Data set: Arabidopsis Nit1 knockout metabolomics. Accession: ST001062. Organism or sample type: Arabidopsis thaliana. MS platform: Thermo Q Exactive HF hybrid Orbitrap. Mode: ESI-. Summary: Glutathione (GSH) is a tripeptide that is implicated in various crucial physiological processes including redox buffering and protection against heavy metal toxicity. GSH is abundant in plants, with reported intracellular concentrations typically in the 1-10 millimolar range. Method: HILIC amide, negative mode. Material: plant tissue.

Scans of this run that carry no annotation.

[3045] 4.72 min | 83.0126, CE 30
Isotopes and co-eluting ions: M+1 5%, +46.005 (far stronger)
<peaks>
mz:55.018 ab:80
mz:71.012 ab:3
mz:81.054 ab:2
mz:83.013 ab:100
</peaks>

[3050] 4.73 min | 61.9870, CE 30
<peaks>
mz:61.987 ab:100
</peaks>

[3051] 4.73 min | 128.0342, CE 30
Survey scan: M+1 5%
<peaks>
mz:65.904 ab:1
mz:128.034 ab:100
</peaks>

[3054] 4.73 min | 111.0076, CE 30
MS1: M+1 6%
<peaks>
mz:51.060 ab:1
mz:55.018 ab:28
mz:83.013 ab:100
mz:111.008 ab:15
</peaks>

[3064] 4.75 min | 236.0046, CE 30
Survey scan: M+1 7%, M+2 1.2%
<peaks>
mz:61.987 ab:100
mz:142.998 ab:10
</peaks>

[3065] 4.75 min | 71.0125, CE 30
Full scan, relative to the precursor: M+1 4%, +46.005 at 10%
<peaks>
mz:53.002 ab:11
mz:68.997 ab:4
mz:71.013 ab:100
</peaks>

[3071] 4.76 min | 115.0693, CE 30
<peaks>
mz:59.012 ab:4
mz:65.012 ab:1
mz:87.007 ab:4
mz:115.069 ab:100
</peaks>

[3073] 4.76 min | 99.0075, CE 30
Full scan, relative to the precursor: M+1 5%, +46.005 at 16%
<peaks>
mz:53.002 ab:2
mz:68.997 ab:2
mz:71.013 ab:100
mz:99.007 ab:11
</peaks>

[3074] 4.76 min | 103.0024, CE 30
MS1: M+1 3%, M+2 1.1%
<peaks>
mz:59.013 ab:100
mz:103.002 ab:5
</peaks>

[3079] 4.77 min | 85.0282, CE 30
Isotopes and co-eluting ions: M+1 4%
<peaks>
mz:55.018 ab:100
mz:57.033 ab:58
mz:71.918 ab:7
mz:85.028 ab:37
</peaks>

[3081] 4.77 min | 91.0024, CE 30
<peaks>
mz:61.015 ab:100
mz:70.238 ab:95
</peaks>

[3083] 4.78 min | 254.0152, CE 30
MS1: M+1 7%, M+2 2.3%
<peaks>
mz:61.987 ab:100
mz:142.998 ab:1
mz:214.204 ab:1
</peaks>

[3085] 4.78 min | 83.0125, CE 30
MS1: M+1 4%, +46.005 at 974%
<peaks>
mz:55.018 ab:85
mz:71.012 ab:5
mz:83.013 ab:100
</peaks>

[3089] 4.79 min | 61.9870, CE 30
<peaks>
mz:61.987 ab:100
</peaks>

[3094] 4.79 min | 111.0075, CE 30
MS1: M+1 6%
<peaks>
mz:55.018 ab:28
mz:71.013 ab:1
mz:83.013 ab:100
mz:111.008 ab:17
</peaks>

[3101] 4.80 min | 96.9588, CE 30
<peaks>
mz:78.958 ab:1
mz:79.956 ab:6
mz:96.959 ab:100
</peaks>

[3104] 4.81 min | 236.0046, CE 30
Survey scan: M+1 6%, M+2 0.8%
<peaks>
mz:61.987 ab:100
mz:142.998 ab:10
mz:173.009 ab:1
</peaks>

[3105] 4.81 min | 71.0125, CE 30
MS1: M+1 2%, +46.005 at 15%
<peaks>
mz:53.002 ab:11
mz:68.997 ab:3
mz:71.013 ab:100
</peaks>

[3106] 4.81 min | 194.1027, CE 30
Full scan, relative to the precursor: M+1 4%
<peaks>
mz:65.032 ab:10
mz:150.055 ab:17
mz:158.846 ab:100
</peaks>

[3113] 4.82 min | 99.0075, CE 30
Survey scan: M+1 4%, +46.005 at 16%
<peaks>
mz:53.002 ab:4
mz:68.997 ab:2
mz:71.013 ab:100
mz:77.910 ab:1
mz:99.007 ab:11
</peaks>

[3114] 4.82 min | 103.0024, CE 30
<peaks>
mz:59.012 ab:100
mz:71.988 ab:1
mz:103.003 ab:7
</peaks>

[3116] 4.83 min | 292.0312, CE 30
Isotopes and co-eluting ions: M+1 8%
<peaks>
mz:69.293 ab:3
mz:72.992 ab:100
mz:78.732 ab:4
mz:80.695 ab:3
mz:97.353 ab:3
mz:99.534 ab:3
mz:100.003 ab:73
</peaks>

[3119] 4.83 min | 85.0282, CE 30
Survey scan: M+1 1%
<peaks>
mz:54.093 ab:7
mz:55.018 ab:100
mz:55.237 ab:9
mz:57.033 ab:65
mz:61.144 ab:8
mz:64.523 ab:7
mz:64.577 ab:7
mz:71.641 ab:8
mz:85.028 ab:43
</peaks>

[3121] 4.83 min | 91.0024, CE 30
<peaks>
mz:55.591 ab:73
mz:59.434 ab:100
</peaks>

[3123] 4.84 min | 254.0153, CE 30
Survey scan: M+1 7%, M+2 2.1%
<peaks>
mz:61.987 ab:100
mz:214.195 ab:1
</peaks>

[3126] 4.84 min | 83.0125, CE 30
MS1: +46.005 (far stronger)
<peaks>
mz:55.018 ab:86
mz:83.013 ab:100
</peaks>

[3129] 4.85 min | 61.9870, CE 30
<peaks>
mz:61.987 ab:100
</peaks>

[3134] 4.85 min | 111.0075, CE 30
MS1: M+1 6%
<peaks>
mz:55.018 ab:28
mz:71.013 ab:1
mz:83.013 ab:100
mz:111.008 ab:17
</peaks>

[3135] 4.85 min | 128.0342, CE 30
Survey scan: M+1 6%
<peaks>
mz:96.125 ab:1
mz:128.034 ab:100
</peaks>

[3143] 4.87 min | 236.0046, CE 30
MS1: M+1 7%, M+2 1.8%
<peaks>
mz:61.987 ab:100
mz:142.998 ab:10
mz:173.008 ab:1
</peaks>

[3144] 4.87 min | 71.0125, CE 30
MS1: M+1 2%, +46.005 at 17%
<peaks>
mz:53.002 ab:12
mz:68.997 ab:4
mz:71.013 ab:100
</peaks>

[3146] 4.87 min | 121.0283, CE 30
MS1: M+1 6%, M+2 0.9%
<peaks>
mz:59.464 ab:2
mz:79.098 ab:3
mz:83.528 ab:3
mz:112.825 ab:3
mz:121.028 ab:100
</peaks>

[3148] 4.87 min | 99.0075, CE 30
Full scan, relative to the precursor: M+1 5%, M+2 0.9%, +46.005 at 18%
<peaks>
mz:53.002 ab:6
mz:68.997 ab:1
mz:71.013 ab:100
mz:99.008 ab:10
</peaks>

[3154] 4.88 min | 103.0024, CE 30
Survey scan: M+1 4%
<peaks>
mz:52.576 ab:1
mz:59.013 ab:100
mz:85.028 ab:1
mz:94.673 ab:1
mz:103.003 ab:5
</peaks>

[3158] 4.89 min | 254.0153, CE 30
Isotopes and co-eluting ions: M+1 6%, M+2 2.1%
<peaks>
mz:61.987 ab:100
mz:142.998 ab:1
</peaks>

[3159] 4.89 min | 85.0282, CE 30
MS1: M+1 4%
<peaks>
mz:55.018 ab:100
mz:57.033 ab:80
mz:74.881 ab:10
mz:85.028 ab:75
</peaks>

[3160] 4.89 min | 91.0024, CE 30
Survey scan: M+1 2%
<peaks>
mz:52.907 ab:91
mz:53.831 ab:92
mz:54.568 ab:84
mz:57.489 ab:100
mz:61.587 ab:91
mz:83.312 ab:90
</peaks>

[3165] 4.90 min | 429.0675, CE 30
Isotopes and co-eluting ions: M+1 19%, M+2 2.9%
<peaks>
mz:71.013 ab:11
mz:115.003 ab:10
mz:121.028 ab:100
mz:237.040 ab:14
</peaks>

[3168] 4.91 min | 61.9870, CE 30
<peaks>
mz:61.987 ab:100
</peaks>

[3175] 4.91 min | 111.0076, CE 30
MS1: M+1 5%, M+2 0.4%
<peaks>
mz:55.018 ab:30
mz:71.012 ab:1
mz:79.089 ab:1
mz:83.013 ab:100
mz:111.008 ab:18
</peaks>

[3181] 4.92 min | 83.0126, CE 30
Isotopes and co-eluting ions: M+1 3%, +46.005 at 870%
<peaks>
mz:55.018 ab:78
mz:64.176 ab:6
mz:83.013 ab:100
</peaks>

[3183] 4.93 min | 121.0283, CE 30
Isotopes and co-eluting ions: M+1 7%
<peaks>
mz:58.789 ab:3
mz:88.294 ab:3
mz:100.955 ab:3
mz:121.028 ab:100
</peaks>

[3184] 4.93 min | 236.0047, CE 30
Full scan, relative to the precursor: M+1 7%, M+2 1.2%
<peaks>
mz:61.987 ab:100
mz:121.028 ab:5
mz:142.998 ab:10
mz:173.009 ab:1
</peaks>

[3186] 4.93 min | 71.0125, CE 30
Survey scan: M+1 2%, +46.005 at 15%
<peaks>
mz:53.002 ab:11
mz:68.997 ab:4
mz:71.013 ab:100
</peaks>

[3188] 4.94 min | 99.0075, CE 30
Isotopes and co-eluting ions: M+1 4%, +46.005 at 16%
<peaks>
mz:53.002 ab:4
mz:68.997 ab:2
mz:71.013 ab:100
mz:99.008 ab:9
</peaks>

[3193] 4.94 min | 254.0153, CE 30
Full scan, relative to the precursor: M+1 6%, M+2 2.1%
<peaks>
mz:61.987 ab:100
</peaks>

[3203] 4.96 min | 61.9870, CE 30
<peaks>
mz:61.987 ab:100
</peaks>

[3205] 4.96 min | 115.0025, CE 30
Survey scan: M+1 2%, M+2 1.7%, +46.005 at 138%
<peaks>
mz:58.021 ab:3
mz:59.013 ab:9
mz:71.013 ab:100
mz:87.008 ab:7
mz:115.003 ab:8
</peaks>

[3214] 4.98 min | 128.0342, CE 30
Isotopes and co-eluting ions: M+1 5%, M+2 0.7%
<peaks>
mz:82.029 ab:2
mz:128.034 ab:100
</peaks>

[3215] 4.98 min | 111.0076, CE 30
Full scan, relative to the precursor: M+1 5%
<peaks>
mz:55.018 ab:26
mz:71.013 ab:2
mz:83.013 ab:100
mz:111.008 ab:18
</peaks>

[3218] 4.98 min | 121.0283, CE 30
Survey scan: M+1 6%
<peaks>
mz:68.038 ab:5
mz:76.467 ab:5
mz:87.969 ab:6
mz:90.690 ab:5
mz:121.028 ab:100
</peaks>

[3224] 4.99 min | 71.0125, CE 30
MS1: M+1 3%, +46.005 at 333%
<peaks>
mz:53.002 ab:11
mz:68.997 ab:4
mz:71.013 ab:100
</peaks>

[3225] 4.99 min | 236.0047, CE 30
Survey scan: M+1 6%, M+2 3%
<peaks>
mz:61.987 ab:100
mz:121.028 ab:1
mz:142.998 ab:11
</peaks>

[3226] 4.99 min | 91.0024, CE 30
<peaks>
mz:52.093 ab:100
mz:54.761 ab:80
</peaks>

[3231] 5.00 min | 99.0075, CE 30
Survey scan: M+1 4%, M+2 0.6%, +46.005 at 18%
<peaks>
mz:53.002 ab:4
mz:68.997 ab:2
mz:71.013 ab:100
mz:99.008 ab:12
</peaks>

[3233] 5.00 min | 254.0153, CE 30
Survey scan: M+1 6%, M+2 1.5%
<peaks>
mz:61.987 ab:100
</peaks>

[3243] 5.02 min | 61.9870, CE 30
<peaks>
mz:61.987 ab:100
</peaks>

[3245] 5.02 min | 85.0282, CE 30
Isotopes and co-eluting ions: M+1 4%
<peaks>
mz:53.082 ab:18
mz:55.018 ab:100
mz:57.033 ab:41
mz:85.028 ab:37
</peaks>

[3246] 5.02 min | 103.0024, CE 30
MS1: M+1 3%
<peaks>
mz:59.013 ab:100
mz:78.130 ab:2
mz:89.199 ab:2
mz:103.002 ab:3
</peaks>

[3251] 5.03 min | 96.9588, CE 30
<peaks>
mz:78.958 ab:1
mz:79.956 ab:7
mz:96.959 ab:100
</peaks>

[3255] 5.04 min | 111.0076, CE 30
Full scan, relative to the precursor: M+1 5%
<peaks>
mz:55.018 ab:26
mz:83.013 ab:100
mz:111.008 ab:16
</peaks>

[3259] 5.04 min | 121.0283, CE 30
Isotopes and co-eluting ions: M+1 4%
<peaks>
mz:121.028 ab:100
</peaks>

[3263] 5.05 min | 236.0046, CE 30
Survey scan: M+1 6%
<peaks>
mz:61.987 ab:100
mz:142.998 ab:10
mz:173.009 ab:1
</peaks>

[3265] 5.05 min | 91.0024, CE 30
<peaks>
mz:69.892 ab:100
</peaks>

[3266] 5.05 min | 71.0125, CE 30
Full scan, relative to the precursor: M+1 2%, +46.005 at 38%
<peaks>
mz:53.002 ab:11
mz:68.997 ab:4
mz:71.013 ab:100
</peaks>

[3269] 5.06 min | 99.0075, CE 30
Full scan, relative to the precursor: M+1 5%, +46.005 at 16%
<peaks>
mz:53.002 ab:2
mz:68.997 ab:1
mz:71.013 ab:100
mz:99.008 ab:10
</peaks>

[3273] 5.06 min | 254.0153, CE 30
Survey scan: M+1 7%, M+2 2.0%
<peaks>
mz:61.987 ab:100
mz:142.998 ab:1
mz:213.258 ab:2
</peaks>

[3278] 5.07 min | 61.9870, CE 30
<peaks>
mz:61.987 ab:100
</peaks>

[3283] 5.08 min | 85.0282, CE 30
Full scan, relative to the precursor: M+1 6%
<peaks>
mz:55.018 ab:100
mz:57.033 ab:96
mz:66.835 ab:23
mz:85.028 ab:100
</peaks>

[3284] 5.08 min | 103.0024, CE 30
<peaks>
mz:52.396 ab:2
mz:59.013 ab:100
mz:64.534 ab:2
mz:88.838 ab:2
mz:89.655 ab:2
mz:103.002 ab:3
</peaks>

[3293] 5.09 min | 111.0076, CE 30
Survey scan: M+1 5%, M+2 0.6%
<peaks>
mz:55.018 ab:25
mz:71.013 ab:1
mz:83.013 ab:100
mz:111.008 ab:21
</peaks>

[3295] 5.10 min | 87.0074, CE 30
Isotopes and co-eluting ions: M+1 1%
<peaks>
mz:53.688 ab:3
mz:56.029 ab:3
mz:81.300 ab:4
mz:87.007 ab:100
</peaks>

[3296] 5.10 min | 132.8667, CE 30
<peaks>
mz:72.992 ab:2
mz:75.007 ab:2
mz:115.002 ab:1
mz:132.867 ab:100
</peaks>

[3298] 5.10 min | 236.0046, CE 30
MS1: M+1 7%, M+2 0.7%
<peaks>
mz:61.987 ab:100
mz:142.998 ab:11
mz:173.008 ab:1
</peaks>

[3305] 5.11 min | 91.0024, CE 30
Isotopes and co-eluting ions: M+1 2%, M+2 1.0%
<peaks>
mz:54.611 ab:99
mz:68.537 ab:98
mz:89.227 ab:100
</peaks>

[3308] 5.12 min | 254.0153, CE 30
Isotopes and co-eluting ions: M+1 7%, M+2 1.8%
<peaks>
mz:61.987 ab:100
mz:142.997 ab:1
</peaks>

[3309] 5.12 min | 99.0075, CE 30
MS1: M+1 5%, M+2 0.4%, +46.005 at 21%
<peaks>
mz:53.002 ab:4
mz:68.997 ab:1
mz:70.002 ab:1
mz:71.013 ab:100
mz:99.008 ab:11
</peaks>

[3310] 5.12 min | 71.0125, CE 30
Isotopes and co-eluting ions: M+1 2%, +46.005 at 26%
<peaks>
mz:53.002 ab:10
mz:68.997 ab:3
mz:71.013 ab:100
</peaks>

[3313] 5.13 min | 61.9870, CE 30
<peaks>
mz:61.987 ab:100
</peaks>

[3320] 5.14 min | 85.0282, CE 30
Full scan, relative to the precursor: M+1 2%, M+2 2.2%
<peaks>
mz:51.876 ab:14
mz:55.018 ab:100
mz:57.033 ab:62
mz:85.028 ab:33
</peaks>

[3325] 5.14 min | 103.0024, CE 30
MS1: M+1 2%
<peaks>
mz:50.060 ab:3
mz:59.013 ab:100
mz:68.927 ab:2
mz:86.973 ab:3
mz:103.002 ab:3
</peaks>

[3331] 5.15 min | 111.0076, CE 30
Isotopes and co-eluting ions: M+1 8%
<peaks>
mz:55.018 ab:25
mz:71.012 ab:1
mz:83.013 ab:100
mz:111.008 ab:19
</peaks>

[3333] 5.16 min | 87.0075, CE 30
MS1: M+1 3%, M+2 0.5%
<peaks>
mz:58.490 ab:3
mz:87.008 ab:100
</peaks>

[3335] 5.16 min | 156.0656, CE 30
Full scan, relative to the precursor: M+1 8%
<peaks>
mz:57.974 ab:3
mz:114.055 ab:100
mz:156.066 ab:12
</peaks>

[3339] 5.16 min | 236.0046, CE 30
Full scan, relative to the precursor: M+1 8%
<peaks>
mz:61.987 ab:100
mz:142.998 ab:10
mz:173.008 ab:1
mz:214.418 ab:1
</peaks>

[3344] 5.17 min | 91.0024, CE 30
<peaks>
mz:51.333 ab:94
mz:76.857 ab:100
</peaks>

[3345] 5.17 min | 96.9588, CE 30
<peaks>
mz:78.958 ab:1
mz:79.956 ab:6
mz:96.959 ab:100
</peaks>

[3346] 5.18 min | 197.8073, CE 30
<peaks>
mz:160.841 ab:39
mz:162.838 ab:100
mz:197.807 ab:100
</peaks>

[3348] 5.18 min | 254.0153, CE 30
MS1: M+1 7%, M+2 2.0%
<peaks>
mz:61.987 ab:100
</peaks>

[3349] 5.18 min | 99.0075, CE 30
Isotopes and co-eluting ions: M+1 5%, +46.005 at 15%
<peaks>
mz:51.074 ab:1
mz:53.002 ab:2
mz:68.997 ab:2
mz:71.013 ab:100
mz:99.007 ab:8
</peaks>

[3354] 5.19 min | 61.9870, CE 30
<peaks>
mz:61.987 ab:100
</peaks>

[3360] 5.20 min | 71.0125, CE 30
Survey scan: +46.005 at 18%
<peaks>
mz:53.002 ab:13
mz:68.997 ab:4
mz:71.013 ab:100
</peaks>

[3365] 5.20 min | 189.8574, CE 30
<peaks>
mz:61.987 ab:15
mz:143.864 ab:100
mz:161.875 ab:50
mz:189.858 ab:14
</peaks>

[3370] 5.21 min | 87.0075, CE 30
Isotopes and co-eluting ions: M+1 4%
<peaks>
mz:52.299 ab:3
mz:53.139 ab:3
mz:59.984 ab:3
mz:63.481 ab:4
mz:84.647 ab:3
mz:87.008 ab:100
</peaks>

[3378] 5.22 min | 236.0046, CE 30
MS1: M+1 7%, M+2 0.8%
<peaks>
mz:61.987 ab:100
mz:142.998 ab:10
mz:173.008 ab:1
</peaks>

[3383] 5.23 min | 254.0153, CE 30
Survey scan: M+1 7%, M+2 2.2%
<peaks>
mz:61.987 ab:100
mz:142.998 ab:1
</peaks>

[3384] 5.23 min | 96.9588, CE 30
<peaks>
mz:79.956 ab:6
mz:96.959 ab:100
</peaks>

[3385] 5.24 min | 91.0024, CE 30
<peaks>
mz:50.685 ab:90
mz:64.997 ab:100
</peaks>

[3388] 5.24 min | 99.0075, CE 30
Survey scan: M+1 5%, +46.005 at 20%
<peaks>
mz:53.002 ab:2
mz:68.997 ab:2
mz:71.013 ab:100
mz:99.007 ab:10
</peaks>

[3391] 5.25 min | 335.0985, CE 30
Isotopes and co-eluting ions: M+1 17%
<peaks>
mz:70.007 ab:88
mz:85.028 ab:99
mz:181.048 ab:100
mz:329.995 ab:97
</peaks>
